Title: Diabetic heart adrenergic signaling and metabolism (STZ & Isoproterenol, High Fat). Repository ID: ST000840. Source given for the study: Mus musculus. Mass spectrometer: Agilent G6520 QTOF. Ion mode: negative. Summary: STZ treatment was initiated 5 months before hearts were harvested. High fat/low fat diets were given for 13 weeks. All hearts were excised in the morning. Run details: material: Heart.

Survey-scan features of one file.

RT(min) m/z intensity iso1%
11.59 637.312 9.2e2 -
11.59 289.052 9.0e2 -
11.59 446.220 7.9e2 -
11.59 163.827 7.0e2 -
11.59 120.027 6.5e2 -
11.61 174.943 9.9e2 -
11.61 959.941 9.4e2 -
11.61 177.025 8.5e2 -
11.61 727.329 7.2e2 51
11.61 328.008 6.5e2 -
11.63 402.118 1.1e3 -
11.63 599.202 6.8e2 55
11.63 423.071 6.5e2 -
11.64 177.021 7.7e2 -
11.64 457.258 6.4e2 -
11.66 475.266 8.0e2 -
11.66 360.122 7.5e2 -
11.66 209.921 7.2e2 -
11.66 174.817 6.4e2 -
11.68 196.981 1.0e3 -
11.68 275.087 9.4e2 -
11.68 460.212 7.6e2 -
11.68 268.884 7.0e2 -
11.68 544.271 6.7e2 -
11.69 232.980 1.1e3 -
11.69 958.196 7.8e2 -
11.69 319.071 7.0e2 -
11.69 505.240 7.0e2 -
11.69 465.120 6.7e2 -
11.71 316.047 9.7e2 -
11.71 292.874 7.1e2 -
11.71 404.208 6.6e2 -
11.71 697.325 6.5e2 -
11.71 304.152 6.4e2 -
11.73 196.890 1.1e3 -
11.73 253.001 1.1e3 -
11.73 502.225 8.7e2 -
11.73 257.805 8.4e2 -
11.73 519.244 7.7e2 -
11.74 937.964 8.2e2 -
11.76 488.244 1.2e3 -
11.76 444.214 1.1e3 -
11.76 390.109 1.0e3 -
11.76 174.946 1.0e3 -
11.76 444.112 8.9e2 -
11.76 219.830 8.3e2 -
11.76 259.966 8.0e2 -
11.76 291.083 7.9e2 -
11.76 415.153 7.6e2 -
11.76 729.332 6.9e2 -
11.76 663.317 6.6e2 -
11.78 432.240 1.0e3 -
11.78 176.888 8.2e2 -
11.78 297.807 7.8e2 -
11.78 937.958 7.0e2 -
11.78 406.135 6.7e2 -
11.78 336.877 6.7e2 -
11.79 434.266 8.7e2 -
11.79 531.259 8.2e2 -
11.81 285.080 1.0e3 -
11.81 261.041 7.6e2 -
11.81 504.254 6.4e2 -
11.83 520.088 8.2e2 -
11.83 198.944 8.0e2 -
11.83 446.211 8.0e2 -
11.83 543.252 7.1e2 -
11.84 233.031 8.8e2 -
11.84 261.112 8.7e2 -
11.84 404.212 6.7e2 -
11.86 486.227 1.2e3 -
11.86 521.088 1.1e3 -
11.86 431.152 8.7e2 -
11.86 617.317 8.5e2 -
11.86 290.051 8.1e2 -
11.88 389.104 1.0e3 -
11.88 174.815 6.6e2 -
11.89 304.047 8.5e2 -
11.89 460.210 7.3e2 -
11.89 318.126 7.2e2 -
11.89 164.825 7.1e2 -
11.91 262.990 9.7e2 -
11.91 473.246 9.3e2 -
11.91 257.802 8.9e2 -
11.91 458.200 8.2e2 -
11.91 545.264 6.8e2 -
11.93 421.202 8.7e2 -
11.93 458.192 7.6e2 -
11.93 348.068 6.9e2 -
11.94 471.230 7.2e2 -
11.94 643.327 6.8e2 66
11.96 253.003 9.5e2 -
11.96 292.876 9.2e2 -
11.96 285.085 9.2e2 -
11.98 406.141 6.7e2 -
11.99 332.088 6.7e2 -
12.01 176.884 9.5e2 -
12.01 259.969 7.4e2 -
12.01 374.122 6.4e2 -
12.03 445.207 1.1e3 -
12.03 348.076 6.9e2 -
12.04 462.248 8.6e2 -
12.04 527.251 7.9e2 -
12.04 193.041 6.8e2 -
12.04 417.157 6.7e2 -
12.04 156.936 6.3e2 -
12.06 502.231 9.3e2 -
12.06 727.326 8.3e2 -
12.06 389.108 8.3e2 -
12.06 516.249 7.6e2 -
12.07 195.893 1.1e3 -
12.07 474.212 8.4e2 -
12.09 248.030 1.0e3 -
12.09 275.089 9.1e2 -
12.09 291.083 8.0e2 -
12.09 636.326 6.6e2 -
12.11 361.166 6.5e2 -
12.12 329.073 1.2e3 -
12.12 285.079 1.0e3 -
12.12 699.336 6.8e2 -
12.14 233.031 1.1e3 -
12.14 432.235 1.1e3 -
12.14 259.965 8.0e2 -
12.14 519.253 7.9e2 -
12.14 208.058 7.6e2 -
12.16 299.802 8.1e2 -
12.16 448.239 7.6e2 -
12.16 591.296 6.5e2 -
12.17 283.248 1.2e3 -
12.17 607.349 1.0e3 -
12.17 505.250 7.1e2 -
12.19 365.205 7.6e2 -
12.19 504.261 6.8e2 -
12.19 261.039 6.6e2 -
12.21 289.049 1.1e3 -
12.21 543.264 7.7e2 -
12.21 177.019 6.7e2 -
12.21 753.340 6.7e2 -
12.22 488.248 1.2e3 -
12.22 285.083 1.0e3 -
12.22 347.187 6.6e2 -
12.24 326.014 1.2e3 -
12.24 255.807 1.0e3 -
12.24 431.157 7.1e2 -
12.24 448.234 7.0e2 -
12.26 475.271 1.1e3 -
12.26 219.831 1.1e3 -
12.26 617.313 8.4e2 -
12.26 675.326 7.7e2 -
12.26 299.805 6.5e2 -
12.26 188.927 6.3e2 -
12.27 331.252 7.4e2 -
12.27 516.264 6.6e2 -
12.29 372.108 7.0e2 -
12.29 404.114 6.7e2 -
12.31 472.224 1.2e3 -
12.31 391.263 1.2e3 -
12.31 529.258 1.1e3 -
12.31 521.086 9.6e2 -
12.31 446.224 9.5e2 -
12.31 156.936 8.2e2 -
12.31 505.253 7.7e2 -
12.32 297.805 9.0e2 -
12.32 491.249 8.8e2 -
12.32 235.095 6.4e2 -
12.34 176.971 1.1e3 -
12.34 471.236 8.5e2 -
12.34 134.962 7.8e2 -
12.34 346.078 7.0e2 -
12.34 402.983 6.7e2 -
12.36 255.216 1.2e3 -
12.36 248.027 1.0e3 -
12.36 502.240 8.7e2 -
12.36 527.255 7.3e2 -
12.36 336.879 7.0e2 -
12.36 477.251 6.9e2 -
12.36 619.312 6.6e2 55
12.37 545.266 7.2e2 -
12.37 663.316 7.1e2 -
12.39 434.273 1.0e3 -
12.39 304.154 6.9e2 -
12.39 209.052 6.5e2 -
12.41 199.792 1.1e3 -
12.41 444.217 1.0e3 -
12.41 458.197 8.1e2 -
12.41 261.111 7.6e2 -
12.41 312.892 6.9e2 -
12.41 415.151 6.7e2 -
12.42 421.203 9.8e2 -
12.42 431.154 8.3e2 -
12.42 516.245 7.4e2 -
12.42 390.115 7.1e2 -
12.42 261.043 6.6e2 -
12.42 406.224 6.5e2 -
12.42 643.332 6.3e2 -
12.44 445.202 9.0e2 -
12.44 421.210 6.8e2 -
12.46 257.804 1.0e3 -
12.46 502.230 8.8e2 -
12.47 196.981 8.7e2 -
12.47 505.246 8.7e2 -
